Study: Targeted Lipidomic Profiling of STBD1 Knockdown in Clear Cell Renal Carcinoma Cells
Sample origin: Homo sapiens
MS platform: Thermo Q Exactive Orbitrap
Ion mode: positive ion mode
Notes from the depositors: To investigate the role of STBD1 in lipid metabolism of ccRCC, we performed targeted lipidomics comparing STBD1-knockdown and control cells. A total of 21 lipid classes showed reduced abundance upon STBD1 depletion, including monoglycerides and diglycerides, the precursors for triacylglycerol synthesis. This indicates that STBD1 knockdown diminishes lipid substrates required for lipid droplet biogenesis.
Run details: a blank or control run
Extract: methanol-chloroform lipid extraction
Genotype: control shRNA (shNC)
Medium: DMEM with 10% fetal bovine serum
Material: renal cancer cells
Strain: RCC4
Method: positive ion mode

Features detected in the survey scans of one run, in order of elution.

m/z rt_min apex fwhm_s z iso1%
678.677 14.94 1.7e5 8 1 48
660.666 14.94 1.7e5 7 1 40
592.639 14.94 2.9e4 8 - -
528.030 14.96 4.6e4 6 - -
527.529 14.96 4.2e4 8 - -
420.885 15.07 6.2e4 166 - -
984.799 15.07 4.3e4 7 - -
1030.822 15.07 2.8e4 8 - -
298.274 15.07 2.2e4 20 - -
692.835 15.07 2.1e4 26 - -
307.190 15.07 2.0e4 28 - -
241.143 15.07 1.8e4 68 - -
356.352 15.07 1.8e4 30 - -
579.619 15.10 1.8e5 6 - -
216.923 15.10 1.6e5 186 - -
412.853 15.10 3.2e4 101 - -
1010.815 15.10 3.0e4 6 - -
341.268 15.10 2.8e4 112 - -
371.243 15.10 2.7e4 17 - -
280.890 15.10 2.5e4 43 - -
328.321 15.10 1.9e4 44 - -
429.319 15.10 1.9e4 16 - -
432.281 15.10 1.8e4 57 - -
568.567 15.10 1.8e4 41 - -
325.237 15.10 1.8e4 83 - -
445.120 15.10 1.8e4 13 - -
636.666 15.13 4.5e4 7 1 55
469.393 15.13 1.8e4 119 - -
1421.944 15.13 1.8e4 8 - -
702.674 15.15 1.5e5 7 - -
680.693 15.15 1.3e5 7 - -
510.010 15.15 5.9e4 8 - -
732.720 15.15 2.4e4 12 - -
746.700 15.18 3.5e4 7 - -
898.716 15.21 2.9e4 12 - -
1443.008 15.21 1.8e4 11 1 98
729.637 15.32 1.0e5 11 1 49
877.784 15.35 6.9e4 8 - -
601.472 15.40 2.0e4 8 - -
606.655 15.43 3.0e5 6 - -
901.647 15.43 2.8e5 6 1 57
907.729 15.43 2.5e5 6 1 80
902.757 15.43 7.2e4 11 - -
314.269 15.43 6.6e4 77 - -
577.424 15.43 4.5e4 5 - -
441.299 15.43 4.1e4 6 - -
399.308 15.43 3.6e4 145 - -
513.419 15.43 3.3e4 13 - -
385.294 15.43 3.2e4 120 - -
214.253 15.43 3.1e4 16 - -
432.442 15.43 2.9e4 12 - -
432.238 15.43 2.9e4 26 - -
480.841 15.43 2.6e4 23 - -
281.174 15.43 2.5e4 69 - -
356.279 15.43 2.4e4 68 - -
225.209 15.43 2.3e4 31 - -
272.230 15.43 2.1e4 15 - -
201.112 15.43 2.0e4 52 - -
263.164 15.43 2.0e4 18 - -
419.316 15.43 2.0e4 55 - -
614.819 15.43 1.9e4 84 - -
1244.362 15.46 4.0e5 6 1 101
1243.362 15.46 3.1e5 6 - -
766.692 15.46 9.5e4 8 1 61
740.675 15.46 9.5e4 6 1 44
745.632 15.46 8.0e4 10 - -
239.225 15.46 6.3e4 172 - -
440.217 15.46 5.7e4 190 - -
928.773 15.46 4.9e4 15 1 69
1445.943 15.46 4.1e4 7 1 63
270.243 15.46 3.9e4 37 - -
261.131 15.46 3.9e4 123 - -
400.827 15.46 2.9e4 34 - -
251.164 15.46 2.6e4 98 - -
327.289 15.46 2.5e4 63 - -
344.866 15.46 2.4e4 24 - -
523.473 15.46 2.3e4 18 - -
693.445 15.46 2.2e4 32 - -
257.138 15.46 2.0e4 26 - -
268.227 15.46 1.8e4 59 - -
575.504 15.48 2.5e5 11 1 40
771.647 15.48 9.7e4 10 1 42
1423.961 15.48 5.8e4 10 1 80
1419.006 15.48 5.4e4 11 1 73
1401.982 15.48 5.0e4 11 1 110
549.488 15.48 5.0e4 10 - -
547.473 15.48 2.7e4 7 - -
688.521 15.48 1.9e4 69 - -
718.816 15.51 3.1e5 7 - -
1449.978 15.51 8.4e4 11 1 89
1427.996 15.51 8.2e4 10 1 86
1493.941 15.51 3.6e4 10 1 94
903.761 15.51 2.4e4 18 - -
847.680 15.51 2.0e4 11 - -
529.037 15.51 1.8e4 7 - -
1445.023 15.54 1.0e5 10 1 79
797.663 15.54 8.0e4 13 1 39
792.708 15.54 7.5e4 13 1 50
1471.957 15.54 4.5e4 10 1 91
573.488 15.54 3.4e4 15 - -
620.671 15.57 1.2e5 7 - -
1497.975 15.57 5.0e4 10 1 86
1519.957 15.57 3.8e4 15 1 75
1058.872 15.57 2.1e4 10 1 80
1032.858 15.57 2.1e4 11 1 62
694.614 15.59 1.9e5 6 - -
1471.039 15.59 8.6e4 10 1 94
1475.994 15.59 8.3e4 10 1 84
1454.011 15.59 7.2e4 10 1 86
599.504 15.59 3.5e4 13 - -
641.512 15.59 2.5e4 8 - -
568.567 15.59 1.9e4 13 - -
728.618 15.62 2.9e5 6 1 43
723.664 15.62 1.3e5 6 1 47
744.592 15.62 7.1e4 6 1 51
385.347 15.62 5.2e4 6 - -
367.336 15.62 3.9e4 6 - -
627.535 15.62 3.3e4 30 - -
823.679 15.65 8.5e4 11 1 57
818.724 15.65 6.4e4 13 1 56
473.265 15.65 6.0e4 13 - -
744.832 15.65 2.5e4 13 - -
1434.025 15.65 1.9e4 10 - -
839.652 15.65 1.9e4 6 - -
849.694 15.67 5.9e4 19 1 76
844.739 15.67 5.5e4 19 1 61
874.697 15.67 3.6e4 8 - -
869.744 15.67 2.9e4 15 - -
1497.053 15.67 1.8e4 10 - -
899.710 15.70 9.4e4 6 1 50
894.754 15.70 8.7e4 6 1 51
754.692 15.70 3.4e4 8 - -
731.714 15.70 3.0e4 37 1 46
471.452 15.70 2.9e4 35 - -
512.504 15.70 2.1e4 41 - -
660.677 15.70 1.8e4 21 - -
1318.381 15.73 3.6e5 5 1 111
1317.381 15.73 2.5e5 5 - -
369.351 15.73 1.4e5 8 1 35
920.770 15.73 6.6e4 10 1 72
780.707 15.73 6.5e4 10 1 54
785.663 15.73 5.0e4 10 1 76
1460.040 15.73 2.3e4 10 - -
1463.989 15.73 2.3e4 13 1 107
437.875 15.73 1.8e4 11 - -
229.107 15.73 1.8e4 116 - -
213.148 15.73 1.8e4 24 - -
925.726 15.75 4.9e4 10 1 83
801.853 15.75 3.7e4 11 - -
225.185 15.75 2.3e4 56 - -
685.204 15.75 2.3e4 23 1 63
721.476 15.75 2.3e4 29 - -
590.523 15.75 1.9e4 8 - -
806.723 15.78 6.3e4 14 1 63
811.678 15.78 5.7e4 11 1 60
1425.977 15.78 5.5e4 8 1 86
946.786 15.78 5.1e4 10 1 73
951.740 15.78 4.7e4 6 1 63
575.504 15.81 2.6e5 10 1 42
1447.038 15.81 1.6e5 10 1 93
1451.994 15.81 1.5e5 11 1 72
1473.973 15.81 7.8e4 13 1 95
1421.023 15.81 5.8e4 8 1 65
1495.958 15.81 5.5e4 11 1 102
1403.997 15.81 5.2e4 10 1 69
973.804 15.81 3.8e4 6 - -
972.802 15.81 3.8e4 6 - -
977.757 15.81 3.4e4 13 1 81
837.695 15.81 3.3e4 14 - -
1447.957 15.81 3.0e4 8 1 88
643.528 15.81 2.2e4 24 - -
601.519 15.83 3.8e5 11 1 38
827.869 15.83 2.0e5 6 1 62
1430.012 15.83 1.6e5 11 1 79
1499.989 15.83 8.8e4 10 1 80
1521.973 15.83 6.4e4 11 1 83
832.739 15.83 3.0e4 14 - -
1580.933 15.83 2.6e4 8 - -
1503.008 15.83 2.5e4 18 - -
443.421 15.83 1.8e4 21 - -
1473.054 15.86 1.7e5 11 1 85
870.755 15.86 1.4e5 14 1 58
1478.009 15.86 1.4e5 11 1 96
1456.028 15.86 1.3e5 11 1 101
875.710 15.86 1.0e5 21 1 70
891.685 15.86 2.1e4 10 - -
863.710 15.86 2.1e4 13 - -
641.512 15.86 2.0e4 8 - -
279.093 15.86 1.8e4 24 - -
757.668 15.89 3.9e4 6 - -
858.756 15.89 2.9e4 14 - -
474.268 15.89 2.1e4 24 - -
380.337 15.89 2.0e4 51 - -
815.653 15.91 1.4e5 8 1 43
1070.893 15.91 1.3e5 6 1 52
549.488 15.91 7.7e4 17 1 39
864.801 15.91 7.2e4 5 - -
810.755 15.91 6.0e4 5 - -
516.332 15.91 5.6e4 50 1 35
540.535 15.91 2.9e4 66 - -
